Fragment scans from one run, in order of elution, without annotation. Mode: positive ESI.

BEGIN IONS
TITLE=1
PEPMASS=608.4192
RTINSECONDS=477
135.115 3
147.116 5
149.131 4
161.131 3
163.146 3
175.149 3
195.137 4
203.177 3
215.178 4
221.154 4
244.212 2
247.170 5
249.184 3
261.185 3
275.200 4
321.258 2
339.270 7
340.266 2
357.278 100
358.281 30
359.286 4
394.761 2
395.223 4
402.258 2
403.264 4
412.269 5
413.237 15
414.234 5
429.231 6
431.246 48
432.248 14
447.242 5
449.257 42
450.258 11
451.263 3
467.266 9
END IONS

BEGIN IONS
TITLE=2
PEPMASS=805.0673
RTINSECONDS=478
357.279 23
358.282 6
413.266 16
414.269 4
415.283 100
416.285 16
431.247 2
433.292 9
449.256 2
608.418 6
608.920 6
609.422 2
END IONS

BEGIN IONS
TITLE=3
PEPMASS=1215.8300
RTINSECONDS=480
431.248 6
449.256 5
821.523 8
822.526 4
823.538 100
824.540 60
825.539 18
826.541 3
END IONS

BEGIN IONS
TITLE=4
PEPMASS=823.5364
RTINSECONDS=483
120.081 12
144.108 11
169.109 13
213.155 13
276.209 12
357.272 32
358.276 12
364.716 12
368.206 13
395.224 15
415.280 18
415.320 12
428.406 12
429.469 11
431.252 63
431.324 12
432.240 16
447.243 12
449.254 53
450.258 25
454.160 14
465.332 12
467.269 26
468.286 12
480.715 11
528.329 14
582.865 12
600.365 12
617.390 12
618.390 18
627.378 23
627.899 18
628.895 23
726.409 12
821.525 15
823.540 100
END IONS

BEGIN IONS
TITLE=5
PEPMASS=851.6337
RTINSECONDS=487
109.099 5
119.086 5
120.077 5
135.118 11
149.131 5
155.083 5
159.093 6
161.131 5
175.149 6
177.163 7
187.145 6
189.162 7
195.137 5
201.173 5
215.179 5
219.172 7
221.154 5
229.187 5
285.244 8
325.149 5
339.266 8
357.277 100
358.282 32
377.311 5
395.327 6
413.334 6
423.321 11
424.324 6
441.340 13
442.343 12
443.332 5
457.289 5
457.334 6
459.343 9
462.257 5
470.282 5
END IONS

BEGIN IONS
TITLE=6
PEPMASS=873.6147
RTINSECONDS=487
184.073 6
301.155 6
306.277 6
336.135 5
357.277 11
393.005 5
395.319 5
413.265 11
414.223 5
415.280 89
416.287 17
417.289 11
433.291 9
434.297 5
443.340 6
459.349 6
479.297 6
479.327 6
480.995 5
481.325 100
482.329 40
483.279 5
483.339 15
484.335 9
485.321 5
486.312 5
500.601 5
514.730 5
697.943 5
769.359 5
783.466 7
817.770 5
818.510 5
820.408 5
829.416 5
839.504 5
END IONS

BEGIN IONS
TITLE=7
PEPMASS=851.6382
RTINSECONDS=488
120.079 7
136.077 7
147.119 8
161.131 7
167.105 7
175.145 9
177.164 6
187.150 6
189.168 6
191.179 7
195.137 6
201.165 6
203.177 7
216.177 6
219.179 6
247.172 10
295.181 7
315.225 6
339.261 11
357.279 100
358.283 37
359.285 7
373.174 7
377.315 6
391.307 6
409.312 6
411.331 7
415.277 8
441.333 18
442.336 12
443.348 7
457.320 7
459.345 13
462.253 9
462.300 8
623.190 6
END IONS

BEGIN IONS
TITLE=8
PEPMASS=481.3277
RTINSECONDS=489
106.050 13
149.095 39
149.134 17
153.088 16
161.130 11
167.109 11
184.072 26
186.138 13
187.038 11
189.121 16
191.176 15
203.177 22
277.172 11
284.130 15
285.141 11
306.278 35
307.278 16
308.962 11
320.155 12
357.283 14
365.697 12
395.222 16
413.237 13
419.243 17
425.654 13
431.240 22
432.238 17
437.263 41
438.262 17
438.316 12
439.183 12
453.246 16
457.300 11
467.283 11
468.268 11
481.327 100
END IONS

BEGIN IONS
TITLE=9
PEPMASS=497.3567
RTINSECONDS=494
69.906 12
104.106 11
109.102 12
125.001 11
133.097 11
135.113 14
138.127 11
143.135 12
149.134 23
164.056 11
169.109 13
175.113 11
184.073 34
193.152 11
212.105 13
242.077 12
243.172 16
282.288 11
291.232 17
303.186 12
357.280 16
359.281 11
380.967 11
413.234 19
419.823 11
431.249 13
432.247 25
435.308 11
438.262 12
440.365 16
444.808 13
449.250 13
453.255 14
467.252 12
495.305 24
497.357 100
END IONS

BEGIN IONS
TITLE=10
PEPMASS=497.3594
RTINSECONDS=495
109.103 17
150.033 17
175.141 22
184.076 35
189.163 27
203.104 17
236.116 18
247.020 16
247.211 16
303.160 23
313.148 19
351.165 30
353.167 16
363.247 19
363.732 17
366.173 18
394.763 17
396.756 17
408.785 17
413.352 17
416.282 28
416.311 18
417.718 18
421.043 18
422.233 18
428.711 16
431.250 31
432.242 45
444.301 19
445.306 17
449.255 19
450.252 23
466.269 17
481.319 19
495.310 61
497.361 100
END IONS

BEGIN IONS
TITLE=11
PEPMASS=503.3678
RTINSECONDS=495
121.099 9
136.120 10
137.062 9
161.137 11
201.160 8
203.195 9
219.116 8
253.141 9
263.075 9
265.151 9
277.059 10
313.143 10
357.280 11
363.121 9
370.122 9
372.019 9
379.241 24
397.244 25
406.189 9
406.976 9
413.237 13
415.283 38
416.279 16
432.741 9
433.281 11
458.226 9
464.740 9
484.256 10
485.348 16
486.352 10
486.376 9
495.316 9
500.338 13
500.401 11
501.321 24
503.371 100
END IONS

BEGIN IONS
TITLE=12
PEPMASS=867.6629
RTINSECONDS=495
120.079 29
129.102 24
161.137 28
179.138 22
193.163 21
203.181 19
211.077 21
214.008 21
215.136 20
219.173 41
245.195 25
263.203 37
264.216 20
272.218 20
299.217 24
319.998 19
357.277 100
358.283 54
365.302 23
409.343 21
413.267 22
421.345 24
421.358 21
437.194 23
438.339 23
439.354 51
455.339 20
457.359 62
472.218 21
473.236 28
473.325 30
481.327 22
559.701 25
596.300 21
666.367 20
739.416 20
END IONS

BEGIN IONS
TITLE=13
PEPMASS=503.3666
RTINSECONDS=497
132.105 13
135.022 13
147.117 18
149.095 17
161.137 14
175.148 17
189.162 13
191.171 13
196.086 13
221.168 13
256.152 14
275.128 13
284.808 12
298.677 12
330.276 12
333.168 12
340.102 13
397.267 27
415.284 39
416.278 17
421.237 15
430.217 13
431.248 21
432.241 13
433.272 14
434.282 18
443.234 13
445.223 14
467.245 13
467.287 17
481.200 13
485.358 34
486.356 14
501.320 55
501.357 38
503.368 100
END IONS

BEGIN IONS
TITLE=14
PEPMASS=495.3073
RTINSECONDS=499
105.069 10
106.999 6
107.081 7
112.991 6
121.102 10
148.121 9
149.093 9
157.099 6
161.125 7
163.071 10
175.149 11
184.074 22
193.157 9
198.984 6
205.120 10
213.156 7
227.178 10
256.136 7
273.948 6
309.690 6
373.221 7
391.281 6
397.205 7
411.326 8
413.183 8
413.240 11
431.240 13
434.188 6
439.325 14
454.246 9
467.276 8
476.314 7
476.813 10
482.262 6
493.273 8
495.307 100
END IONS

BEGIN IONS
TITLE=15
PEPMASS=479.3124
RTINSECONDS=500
131.094 1
143.089 1
145.100 1
149.095 2
159.113 1
175.148 1
184.073 2
185.128 1
200.155 1
204.138 1
205.201 2
213.160 1
216.106 1
222.131 1
228.978 1
236.104 1
239.142 1
243.140 1
247.172 2
255.213 1
258.943 1
262.153 1
275.159 1
289.188 1
315.114 1
317.071 1
355.148 1
401.303 2
413.231 1
419.248 2
421.316 1
426.278 1
431.246 3
435.794 1
477.367 1
479.310 100
END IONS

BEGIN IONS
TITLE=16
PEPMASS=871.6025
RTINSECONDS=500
357.282 2
413.266 5
414.272 4
415.281 44
416.285 14
417.290 5
433.294 9
434.291 2
479.312 100
480.314 32
481.319 7
497.320 3
871.611 3
END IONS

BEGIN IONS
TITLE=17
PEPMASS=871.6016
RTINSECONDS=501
413.264 9
414.268 4
415.281 42
416.281 9
433.287 10
479.312 100
480.315 35
481.320 10
497.324 4
END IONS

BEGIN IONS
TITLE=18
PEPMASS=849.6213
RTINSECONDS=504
149.097 17
163.145 11
177.159 12
193.157 12
201.164 14
217.162 15
243.206 12
249.177 15
273.191 17
289.148 15
293.209 12
337.246 12
339.262 14
357.280 78
358.277 14
359.335 11
389.263 26
393.318 26
394.174 16
411.324 45
412.325 13
415.291 12
421.321 18
439.321 54
440.319 15
441.331 19
457.329 100
458.326 36
459.332 15
511.372 12
551.253 12
595.839 12
618.351 14
624.761 13
696.440 12
731.660 12
END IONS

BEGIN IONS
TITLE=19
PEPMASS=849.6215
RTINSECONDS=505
104.053 12
120.078 14
126.104 13
129.101 45
136.077 16
148.130 13
149.093 29
159.091 21
177.135 13
217.196 13
223.075 12
310.181 12
355.251 19
357.279 77
357.343 13
358.280 18
380.272 43
393.308 25
394.314 20
411.327 29
412.323 17
421.299 15
423.325 24
439.319 26
457.330 100
458.329 30
465.899 13
481.715 12
539.180 12
563.181 13
677.019 14
703.385 13
721.713 13
766.750 13
804.705 13
847.524 13
END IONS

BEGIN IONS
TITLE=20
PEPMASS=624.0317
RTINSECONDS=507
393.971 4
415.970 2
455.985 3
475.991 4
477.988 6
540.005 11
541.008 2
558.017 4
622.029 100
624.033 3
END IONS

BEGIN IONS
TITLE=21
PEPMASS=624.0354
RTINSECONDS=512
393.976 3
413.975 2
455.987 3
475.993 3
477.989 5
540.007 14
558.015 6
622.028 100
END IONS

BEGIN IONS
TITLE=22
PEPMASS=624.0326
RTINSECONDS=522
393.970 3
413.976 2
415.970 3
455.987 2
475.993 4
477.991 6
540.005 11
541.004 2
558.017 5
622.029 100
624.030 3
END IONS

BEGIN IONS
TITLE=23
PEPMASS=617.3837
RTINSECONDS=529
99.095 16
133.104 15
135.119 16
145.068 22
161.082 15
270.166 17
277.092 44
278.097 24
288.931 18
300.078 15
306.159 15
353.960 25
354.092 15
393.975 19
395.372 17
411.316 16
413.982 16
443.326 15
447.198 17
452.491 17
455.980 18
457.999 23
458.548 15
475.999 21
477.985 31
496.065 15
502.143 15
512.728 16
525.351 37
526.350 28
540.007 68
558.003 19
568.185 16
576.321 15
615.418 24
617.385 100
END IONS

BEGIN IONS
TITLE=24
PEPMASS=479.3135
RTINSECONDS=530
104.108 15
124.998 22
147.118 9
149.094 12
184.073 23
187.146 10
188.009 10
189.192 10
191.176 9
193.014 10
195.129 10
235.008 9
267.279 9
273.118 10
295.904 10
300.092 10
301.919 9
306.276 11
308.293 28
308.375 9
312.984 9
319.123 10
319.262 10
339.287 13
341.080 10
344.222 14
363.137 10
367.233 12
386.206 10
389.192 10
390.199 13
407.208 11
410.755 10
453.301 10
477.287 41
479.312 100
END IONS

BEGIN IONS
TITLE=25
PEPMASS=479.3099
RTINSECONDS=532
99.077 7
104.107 25
109.099 8
111.116 10
125.001 12
150.133 7
159.088 9
165.006 7
165.091 8
167.117 8
175.114 7
181.021 12
184.072 27
187.976 8
189.088 8
191.014 8
199.118 9
203.099 8
205.158 7
219.210 8
222.143 8
227.172 8
233.005 8
240.099 10
300.065 8
307.198 8
308.294 12
320.141 8
337.273 8
339.286 11
355.974 9
391.130 8
418.080 8
425.222 11
477.297 14
479.310 100
END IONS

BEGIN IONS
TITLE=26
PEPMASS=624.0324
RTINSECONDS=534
287.947 2
393.971 3
455.988 4
475.992 5
477.991 5
540.005 13
541.012 2
558.015 4
622.028 100
624.033 2
END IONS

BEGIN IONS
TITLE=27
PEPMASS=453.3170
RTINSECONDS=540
115.035 7
117.047 7
119.089 8
123.117 6
130.999 6
147.112 9
149.132 7
177.087 6
185.131 8
189.169 9
191.179 6
195.121 6
201.158 7
203.184 7
205.117 8
217.152 9
233.102 7
240.183 6
241.997 7
244.088 6
253.915 6
259.174 6
313.164 6
322.098 6
322.177 6
325.181 6
327.173 6
337.208 6
339.186 6
340.183 6
341.237 12
356.224 6
356.674 7
388.387 6
437.294 7
453.319 100
END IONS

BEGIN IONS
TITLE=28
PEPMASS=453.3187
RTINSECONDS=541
95.084 4
102.996 4
106.079 5
111.078 4
115.039 5
119.082 8
132.087 6
133.111 4
137.059 12
145.022 5
159.136 4
163.068 4
173.138 4
175.151 4
184.070 6
187.149 8
193.154 5
195.068 4
215.177 6
220.101 4
262.017 4
271.102 4
320.090 4
320.660 6
333.139 4
337.206 10
341.234 8
350.733 5
359.237 6
361.269 9
384.194 4
420.337 4
423.272 4
435.247 4
450.415 5
453.317 100
END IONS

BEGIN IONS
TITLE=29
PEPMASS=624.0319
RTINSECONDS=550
331.952 2
393.967 3
413.977 4
415.974 2
455.989 2
475.993 3
477.989 5
540.006 12
541.005 2
558.015 5
622.030 100
624.041 2
END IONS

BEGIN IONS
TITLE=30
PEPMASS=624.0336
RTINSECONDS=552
393.971 3
415.975 2
455.987 2
475.991 3
477.989 5
540.007 13
558.015 4
622.029 100
624.037 3
END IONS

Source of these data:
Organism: Mus musculus
MS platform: maXis
Preparation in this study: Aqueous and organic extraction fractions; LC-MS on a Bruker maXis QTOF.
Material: stool
Extract: aqueous
Study: Mouse dataset
Keywords: Mouse
